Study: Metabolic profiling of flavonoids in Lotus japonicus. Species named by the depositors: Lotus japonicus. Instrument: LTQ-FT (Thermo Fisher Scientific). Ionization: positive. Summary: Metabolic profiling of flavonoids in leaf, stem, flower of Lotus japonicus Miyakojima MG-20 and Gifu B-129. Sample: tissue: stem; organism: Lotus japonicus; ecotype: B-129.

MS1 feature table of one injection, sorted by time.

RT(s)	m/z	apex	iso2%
1693	561.8317	2.4e4	-
1694	271.1876	1.6e4	-
1695	810.3900	5.4e4	-
1696	266.2324	4.3e4	-
1696	559.3618	1.9e4	-
1696	562.3334	1.7e4	-
1699	902.2551	5.0e4	-
1700	1118.6823	4.7e4	-
1700	924.2370	2.4e4	-
1701	207.1598	9.1e4	-
1705	377.0414	5.2e4	-
1706	207.1585	9.7e4	-
1707	249.2059	4.0e4	-
1709	266.2324	4.0e4	-
1709	550.8481	1.7e4	-
1710	378.0349	5.5e4	-
1711	1296.4988	4.7e4	-
1711	582.2753	4.4e4	-
1711	1134.5560	2.3e4	-
1712	1296.3570	4.7e4	-
1713	380.0340	7.1e4	-
1714	1134.8062	2.5e4	-
1714	943.2821	2.1e4	-
1715	463.1105	8.2e4	-
1715	1297.0677	2.9e4	-
1715	422.1953	4.7e4	-
1716	271.1878	1.8e4	-
1718	379.0371	2.6e4	-
1719	506.1866	7.0e4	-
1719	1134.4316	2.2e4	-
1719	611.1612	4.0e4	-
1719	519.0784	2.3e4	-
1720	1134.3068	2.9e4	-
1721	816.9844	3.7e4	-
1721	507.1900	1.7e4	-
1721	812.9904	1.6e4	-
1722	376.0379	7.2e4	-
1722	249.2059	3.8e4	-
1722	263.0523	2.6e4	-
1723	420.1812	9.9e4	-
1723	856.2599	2.1e4	-
1723	378.0349	7.1e4	-
1723	999.2066	2.6e4	-
1723	635.1625	2.4e4	-
1724	493.1025	4.9e4	-
1724	856.2865	9.3e4	-
1724	500.1073	7.6e4	-
1724	376.0378	7.4e4	-
1724	380.0755	4.5e4	-
1724	783.1107	2.8e4	-
1724	744.1697	2.3e4	-
1724	550.8480	2.1e4	-
1724	543.0472	1.8e4	-
1725	259.1020	8.1e4	-
1725	241.0703	9.3e4	-
1725	231.5616	3.8e4	-
1725	515.1308	2.5e4	-
1725	304.6402	1.6e4	-
1726	1134.3082	3.9e4	-
1726	263.0524	6.5e4	-
1726	743.1666	6.0e4	-
1726	282.0969	2.9e4	-
1727	505.0901	7.1e4	-
1727	503.1158	7.1e4	-
1727	249.2058	4.2e4	-
1727	500.6090	3.7e4	-
1727	252.4048	2.1e4	-
1727	765.1616	1.9e4	-
1728	535.0546	1.0e5	-
1728	467.1182	8.8e4	-
1728	379.1095	5.7e4	-
1728	498.1605	5.5e4	-
1729	380.0756	3.6e4	-
1729	620.1390	3.1e4	-
1729	304.0790	2.4e4	-
1729	242.0737	1.7e4	-
1730	1125.6461	8.1e4	-
1730	845.2341	3.8e4	-
1730	465.1305	6.3e4	-
1730	784.3164	2.6e4	-
1731	379.1113	8.0e4	-
1731	1154.7980	3.2e4	-
1731	1051.2002	2.8e4	-
1731	481.1340	2.6e4	-
1731	389.5996	2.3e4	-
1731	1155.2998	2.0e4	-
1731	252.7429	1.9e4	-
1731	550.8485	1.9e4	-
1731	434.1158	5.3e4	-
1732	775.1163	7.7e4	-
1732	638.1496	7.5e4	-
1732	776.1913	6.6e4	-
1732	266.2324	3.0e4	-
1732	504.1192	2.0e4	-
1732	846.2377	1.8e4	-
1732	493.1265	9.5e4	-
1732	611.2844	2.9e4	-
1733	639.1525	2.3e4	-
1734	389.6008	2.9e4	-
1734	1275.2910	1.8e4	-
1735	867.2132	2.1e4	-
1735	995.7795	1.9e4	-
1735	737.2047	1.7e4	-
1735	279.0268	9.1e4	-
1735	493.1338	5.0e4	-
1735	231.5617	5.0e4	-
1735	228.1035	2.4e4	-
1735	602.3394	1.7e4	-
1736	461.1628	6.0e4	-
1736	249.2059	4.2e4	-
1736	894.3810	4.0e4	-
1736	477.1368	2.1e4	-
1736	899.3365	1.7e4	-
1737	266.2325	3.7e4	-
1737	818.9820	1.7e4	-
1738	478.1920	3.5e4	-
1738	1212.4176	1.9e4	-
1738	561.8319	1.7e4	-
1739	465.1283	4.6e4	-
1739	479.1335	3.8e4	-
1739	795.1741	1.0e5	-
1739	409.1832	2.5e4	-
1739	641.1712	2.1e4	-
1739	811.9186	1.9e4	-
1740	404.2279	9.2e4	-
1740	1219.3350	2.6e4	-
1740	1217.3736	2.4e4	-
1741	249.2058	3.9e4	-
1741	969.7908	2.1e4	-
1742	379.0397	6.6e4	-
1742	810.3897	3.1e4	-
1743	376.0380	8.8e4	-
1744	919.2712	4.6e4	-
1744	252.7390	3.1e4	-
1744	231.5626	2.3e4	-
1744	1189.0237	3.1e4	-
1745	379.1078	9.2e4	-
1745	249.2058	3.7e4	-
1745	796.1775	3.5e4	-
1745	266.2324	3.2e4	-
1745	781.2062	3.1e4	-
1745	252.7404	3.1e4	-
1745	1081.3236	2.4e4	-
1745	765.2329	2.0e4	-
1745	434.1171	8.3e4	-
1745	1008.6042	1.9e4	-
1746	596.1692	4.9e4	-
1746	777.1952	4.0e4	-
1746	231.5616	1.7e4	-
1746	768.2005	1.6e4	-
1746	1134.4314	3.9e4	-
1747	376.0380	6.9e4	-
1747	1154.2980	5.5e4	-
1747	374.1445	5.2e4	-
1747	252.7431	5.0e4	-
1747	973.3087	3.0e4	-
1747	235.1803	1.1e5	-
1747	609.2664	7.8e4	-
1747	266.2324	3.8e4	-
1747	1365.4923	2.3e4	-
1747	978.2678	1.6e4	-
1748	1134.9352	2.4e4	-
1748	777.6964	1.9e4	-
1748	426.1370	2.3e4	-
1749	421.1816	8.7e4	-
1749	779.1813	3.9e4	-
1749	271.1877	2.1e4	-
1749	404.1551	1.6e4	-
1750	977.7662	1.8e4	-
1751	422.1955	2.8e4	-
1754	544.2986	7.9e4	-
1754	1140.6061	2.4e4	-
1755	449.1071	1.8e4	-
1755	266.2324	4.6e4	-
1755	908.2192	5.8e4	-
1757	556.2387	2.8e4	-
1758	378.0350	6.2e4	-
1758	443.1298	2.2e4	-
1759	249.2059	4.2e4	-
1759	924.2168	2.8e4	-
1759	573.2288	1.6e4	-
1760	903.2876	2.4e4	-
1760	454.1222	1.8e4	-
1760	908.1909	9.5e4	-
1760	454.1565	3.6e4	-
1761	380.0301	5.5e4	-
1762	420.1801	4.2e4	-
1762	743.2026	3.0e4	-
1763	340.1600	2.2e4	-
1764	271.1878	1.7e4	-
1766	231.5618	2.0e4	-
1767	377.0404	5.1e4	-
1768	569.2075	1.6e4	-
1769	463.1161	3.9e4	-
1769	787.2285	2.2e4	-
1769	870.2653	2.2e4	-
1769	408.2591	1.7e4	-
1769	892.2472	1.7e4	-
1770	413.2144	2.7e4	-
1770	586.2340	2.2e4	-
